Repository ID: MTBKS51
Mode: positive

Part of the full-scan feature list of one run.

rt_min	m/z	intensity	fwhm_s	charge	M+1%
16.84	639.535	1.1e2	6	-	-
16.84	404.309	3.6e1	3	-	-
16.84	521.459	1.4e2	7	-	-
16.84	559.466	1.4e2	15	-	-
16.84	410.348	1.4e2	3	-	-
16.84	702.542	1.2e2	10	-	-
16.84	648.626	1.2e2	3	-	-
16.84	506.440	1.1e2	7	-	-
16.84	541.433	1.1e2	18	-	-
16.84	567.551	9.7e1	7	-	-
16.84	526.525	9.3e1	10	-	-
16.84	553.424	8.2e1	3	-	-
16.84	389.283	6.3e1	5	-	-
16.84	719.540	5.5e1	5	-	-
16.84	777.589	4.6e1	2	-	-
16.84	353.286	4.4e1	8	-	-
16.85	534.472	1.5e2	9	-	-
16.85	659.534	1.4e2	8	-	-
16.85	587.482	1.2e2	6	-	-
16.85	703.550	1.2e2	4	-	-
16.85	492.432	1.2e2	5	-	-
16.85	439.383	1.1e2	30	-	-
16.85	553.521	1.1e2	4	-	-
16.85	685.570	8.4e1	7	-	-
16.85	489.330	7.0e1	4	-	-
16.85	431.320	5.6e1	9	-	-
16.85	412.380	5.2e1	5	-	-
16.86	602.541	1.5e2	17	-	-
16.86	523.480	1.4e2	13	-	-
16.86	613.495	1.3e2	3	-	-
16.86	605.554	1.2e2	7	-	-
16.86	489.400	1.2e2	5	-	-
16.86	443.328	1.1e2	20	-	-
16.86	544.460	1.0e2	12	-	-
16.86	490.415	9.5e1	5	-	-
16.86	421.345	8.8e1	10	-	-
16.86	497.468	8.0e1	7	-	-
16.86	397.327	7.1e1	8	-	-
16.86	758.572	5.1e1	7	-	-
16.87	603.508	1.5e2	6	-	-
16.87	499.394	1.4e2	21	-	-
16.87	597.505	1.3e2	4	-	-
16.87	625.527	1.1e2	6	-	-
16.87	367.299	9.3e1	9	-	-
16.87	512.509	9.0e1	8	-	-
16.87	746.577	8.6e1	4	-	-
16.87	664.650	8.6e1	7	-	-
16.87	728.585	8.6e1	6	-	-
16.87	516.427	8.4e1	11	-	-
16.87	217.101	8.4e1	26	-	-
16.87	742.615	6.7e1	8	-	-
16.87	427.387	6.1e1	9	-	-
16.87	716.553	5.6e1	4	-	-
16.87	692.685	5.0e1	6	-	-
16.87	416.300	5.0e1	5	-	-
16.88	473.366	1.4e2	9	-	-
16.88	589.495	1.3e2	4	-	-
16.88	546.480	1.2e2	4	-	-
16.88	585.471	1.1e2	4	-	-
16.88	630.581	9.1e1	4	-	-
16.88	623.620	8.8e1	6	-	-
16.88	689.531	8.8e1	6	-	-
16.88	744.576	8.0e1	8	-	-
16.88	644.490	7.8e1	6	-	-
16.88	711.593	6.6e1	5	-	-
16.88	365.284	5.2e1	8	-	-
16.88	651.660	3.8e1	4	-	-
16.89	535.481	1.3e2	5	-	-
16.89	455.371	1.3e2	3	-	-
16.89	450.382	1.1e2	5	-	-
16.89	366.311	1.0e2	10	-	-
16.89	638.642	9.4e1	5	-	-
16.89	609.507	8.8e1	5	-	-
16.89	394.328	8.8e1	11	-	-
16.89	581.467	8.5e1	4	-	-
16.89	354.284	7.3e1	9	-	-
16.89	583.594	5.3e1	3	-	-
16.89	555.568	4.4e1	4	-	-
16.89	182.187	3.3e1	3	-	-
16.90	513.409	1.2e2	6	-	-
16.90	392.291	1.0e2	9	-	-
16.90	696.593	8.2e1	4	-	-
16.90	703.532	7.3e1	6	-	-
16.90	695.571	6.8e1	10	-	-
16.90	472.370	6.4e1	11	-	-
16.90	195.120	3.9e1	5	-	-
16.90	596.581	1.5e2	4	-	-
16.90	615.500	1.4e2	16	-	-
16.90	581.563	1.1e2	6	-	-
16.90	698.596	9.3e1	6	-	-
16.90	683.559	6.3e1	5	-	-
16.90	788.614	6.0e1	5	-	-
16.90	663.460	6.0e1	10	-	-
16.90	313.228	5.7e1	4	-	-
16.90	832.242	4.5e1	10	-	-
16.90	322.292	3.9e1	5	-	-
16.91	463.385	1.4e2	15	-	-
16.91	650.619	1.2e2	9	-	-
16.91	558.463	1.2e2	19	-	-
16.91	670.556	1.1e2	4	-	-
16.91	405.310	1.0e2	21	-	-
16.91	673.568	9.4e1	5	-	-
16.91	291.242	4.3e1	4	-	-
16.92	622.603	1.4e2	5	-	-
16.92	634.611	1.3e2	9	-	-
16.92	577.539	1.0e2	5	-	-
16.92	403.292	1.0e2	16	-	-
16.92	757.593	3.9e1	3	-	-
16.93	588.520	1.5e2	5	-	-
16.93	628.523	1.4e2	9	-	-
16.93	582.583	1.4e2	8	-	-
16.93	546.469	1.3e2	7	-	-
16.93	607.577	1.2e2	2	-	-
16.93	850.247	1.1e2	6	1	78
16.93	617.475	9.5e1	5	-	-
16.93	371.291	8.1e1	4	-	-
16.93	715.599	6.4e1	7	-	-
16.93	355.291	4.6e1	6	-	-
16.93	834.236	4.6e1	9	-	-
16.94	493.431	1.4e2	8	-	-
16.94	473.361	1.4e2	3	-	-
16.94	619.549	1.4e2	5	-	-
16.94	532.454	1.2e2	3	-	-
16.94	641.528	1.1e2	3	-	-
16.94	740.630	6.9e1	2	-	-
16.94	729.579	6.1e1	3	-	-
16.94	704.693	5.2e1	12	-	-
16.94	789.607	4.5e1	3	-	-
16.95	700.571	1.5e2	7	-	-
16.95	648.618	1.4e2	7	-	-
16.95	645.544	1.4e2	5	-	-
16.95	631.534	1.3e2	10	-	-
16.95	425.364	1.3e2	6	-	-
16.95	405.308	1.0e2	8	-	-
16.95	647.605	7.4e1	3	-	-
16.95	768.663	5.2e1	6	-	-
16.95	559.469	1.5e2	6	-	-
16.95	518.438	1.3e2	5	-	-
16.95	481.434	1.1e2	4	-	-
16.95	417.311	8.4e1	10	-	-
16.95	408.352	7.1e1	4	-	-
16.95	420.343	5.4e1	3	-	-
16.96	507.439	1.4e2	7	-	-
16.96	627.525	1.3e2	4	-	-
16.96	525.496	1.1e2	6	-	-
16.96	497.378	1.0e2	16	-	-
16.96	582.465	6.6e1	3	-	-
16.96	359.234	5.8e1	10	-	-
16.96	382.326	5.2e1	8	-	-
16.96	557.083	4.1e1	3	-	-
16.97	515.414	1.4e2	9	-	-
16.97	550.178	8.5e1	5	-	-
16.97	554.435	5.9e1	3	-	-
16.97	291.245	5.6e1	4	-	-
16.97	383.326	5.3e1	7	-	-
16.98	587.488	1.4e2	2	-	-
16.98	640.554	1.2e2	4	-	-
16.98	657.541	1.2e2	7	-	-
16.98	697.593	8.1e1	5	-	-
16.98	703.541	7.5e1	4	-	-
16.98	540.156	6.7e1	5	-	-
16.98	385.296	6.2e1	7	-	-
16.98	747.563	6.2e1	3	-	-
16.98	349.284	4.5e1	13	-	-
16.99	554.548	1.1e2	6	-	-
16.99	366.313	9.4e1	5	-	-
16.99	688.645	7.3e1	6	-	-
16.99	778.536	5.6e1	2	-	-
16.99	389.282	5.5e1	4	-	-
16.99	758.602	4.7e1	5	-	-
17.00	765.522	1.1e2	5	-	-
17.00	558.462	1.1e2	3	-	-
17.00	789.458	8.8e1	4	-	-
17.00	625.502	8.0e1	3	-	-
17.00	832.230	5.6e1	15	-	-
17.00	611.615	5.6e1	4	-	-
17.00	472.360	5.5e1	5	-	-
17.00	382.321	4.3e1	3	-	-
17.00	642.553	1.2e2	5	-	-
17.00	357.260	1.2e2	3	-	-
17.00	718.566	5.0e1	5	-	-
17.01	595.573	1.3e2	5	-	-
17.01	635.577	1.3e2	2	-	-
17.01	583.485	1.2e2	4	-	-
17.01	541.436	1.2e2	4	-	-
17.01	668.569	9.0e1	3	-	-
17.01	553.544	7.5e1	7	-	-
17.02	367.306	7.8e1	4	-	-
17.02	652.533	7.1e1	5	-	-
17.02	495.368	6.5e1	4	-	-
17.02	555.557	5.0e1	14	-	-
17.02	418.317	4.4e1	8	-	-
17.02	291.249	4.0e1	5	-	-
17.03	477.396	1.4e2	5	-	-
17.03	669.554	1.1e2	20	-	-
17.03	581.569	1.0e2	5	-	-
17.03	610.617	9.6e1	4	-	-
17.03	394.322	9.2e1	4	-	-
17.03	514.418	9.1e1	17	-	-
17.03	488.395	8.9e1	9	-	-
